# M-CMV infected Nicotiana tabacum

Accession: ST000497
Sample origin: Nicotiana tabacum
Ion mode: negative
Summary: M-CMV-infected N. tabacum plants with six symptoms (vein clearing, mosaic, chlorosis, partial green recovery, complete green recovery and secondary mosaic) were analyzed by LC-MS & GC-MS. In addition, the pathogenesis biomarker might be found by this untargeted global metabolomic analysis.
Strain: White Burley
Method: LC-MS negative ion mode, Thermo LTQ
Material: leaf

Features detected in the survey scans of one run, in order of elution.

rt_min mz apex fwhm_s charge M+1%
0.11 111.2 1.1e3 4 - -
0.17 250.9 8.0e2 24 - -
0.26 144.1 1.8e3 29 - -
0.34 106.1 8.1e2 23 - -
0.46 111.1 9.1e2 5 - -
0.51 178.3 1.1e3 4 - -
0.55 86.2 2.1e3 2 - -
0.56 381.8 5.8e3 2 - -
0.56 405.1 3.7e3 3 1 24
0.56 596.7 3.3e3 3 - -
0.56 407.1 2.8e3 2 - -
0.56 613.0 1.8e3 2 - -
0.56 638.3 1.5e3 2 - -
0.57 391.0 4.2e3 2 1 17
0.57 247.0 1.2e3 2 - -
0.59 264.2 8.8e2 2 - -
0.59 409.3 8.1e2 4 - -
0.60 552.6 5.8e3 3 - -
0.60 294.8 5.8e3 2 - -
0.60 88.2 4.9e3 3 - -
0.60 159.0 3.7e3 4 - -
0.60 243.0 3.7e3 2 - -
0.60 318.8 2.7e3 2 - -
0.60 363.8 6.4e3 3 - -
0.60 488.7 5.1e3 3 - -
0.60 300.2 2.9e3 1 - -
0.62 188.1 4.6e3 2 - -
0.62 408.9 4.0e3 3 - -
0.62 430.9 3.7e3 2 - -
0.62 325.0 7.2e3 2 - -
0.62 344.9 7.1e3 1 - -
0.62 206.0 6.5e3 2 - -
0.62 360.2 6.4e3 3 - -
0.62 317.2 6.2e3 2 - -
0.62 349.1 5.9e3 2 1 21
0.62 375.9 5.5e3 3 - -
0.62 540.9 5.5e3 3 - -
0.62 152.9 5.3e3 1 - -
0.62 330.9 5.3e3 1 - -
0.62 421.0 5.1e3 2 - -
0.62 320.0 4.6e3 4 - -
0.62 347.0 4.4e3 4 - -
0.62 241.1 4.4e3 2 - -
0.62 385.0 4.0e3 5 - -
0.62 518.9 3.9e3 2 - -
0.62 306.1 3.6e3 5 - -
0.62 183.1 3.4e3 1 - -
0.62 113.0 3.3e3 1 - -
0.62 556.0 3.2e3 2 - -
0.62 169.0 3.0e3 3 - -
0.62 457.0 2.8e3 6 - -
0.62 315.0 2.3e3 2 - -
0.63 610.0 5.6e3 3 - -
0.63 310.9 5.4e3 3 - -
0.63 521.9 5.3e3 2 - -
0.63 312.9 5.0e3 2 - -
0.63 726.7 4.9e3 3 - -
0.63 565.0 4.5e3 5 - -
0.63 859.0 4.4e3 5 - -
0.63 910.6 4.3e3 3 - -
0.63 436.0 4.1e3 5 - -
0.63 442.9 3.8e3 2 - -
0.63 573.9 3.8e3 5 - -
0.63 794.7 3.7e3 2 - -
0.63 606.7 3.6e3 2 - -
0.63 532.8 3.6e3 3 - -
0.63 303.0 3.5e3 3 - -
0.63 912.7 3.5e3 4 - -
0.63 788.7 3.3e3 2 - -
0.63 607.7 3.0e3 6 - -
0.63 482.9 3.0e3 3 - -
0.63 644.7 2.9e3 4 - -
0.63 141.0 2.8e3 2 - -
0.63 616.8 2.8e3 6 - -
0.63 422.0 2.7e3 8 - -
0.63 484.9 2.6e3 7 - -
0.63 204.1 2.4e3 7 - -
0.63 340.9 2.2e3 4 - -
0.64 239.0 7.0e3 5 - -
0.64 338.8 6.4e3 2 - -
0.64 276.0 5.6e3 2 - -
0.64 574.7 5.5e3 2 - -
0.64 640.7 5.5e3 2 1 63
0.64 699.9 4.9e3 2 - -
0.64 410.8 4.7e3 2 - -
0.64 672.2 4.6e3 2 - -
0.64 377.0 4.6e3 2 - -
0.64 715.8 4.4e3 3 - -
0.64 615.7 4.3e3 2 - -
0.64 234.1 4.3e3 3 - -
0.64 737.9 4.2e3 5 - -
0.64 678.0 4.1e3 5 - -
0.64 681.8 4.1e3 2 - -
0.64 860.0 4.1e3 5 - -
0.64 826.7 4.1e3 3 - -
0.64 712.7 4.0e3 3 - -
0.64 720.9 4.0e3 4 - -
0.64 439.8 4.0e3 2 - -
0.64 709.7 4.0e3 3 - -
0.64 440.8 4.0e3 2 - -
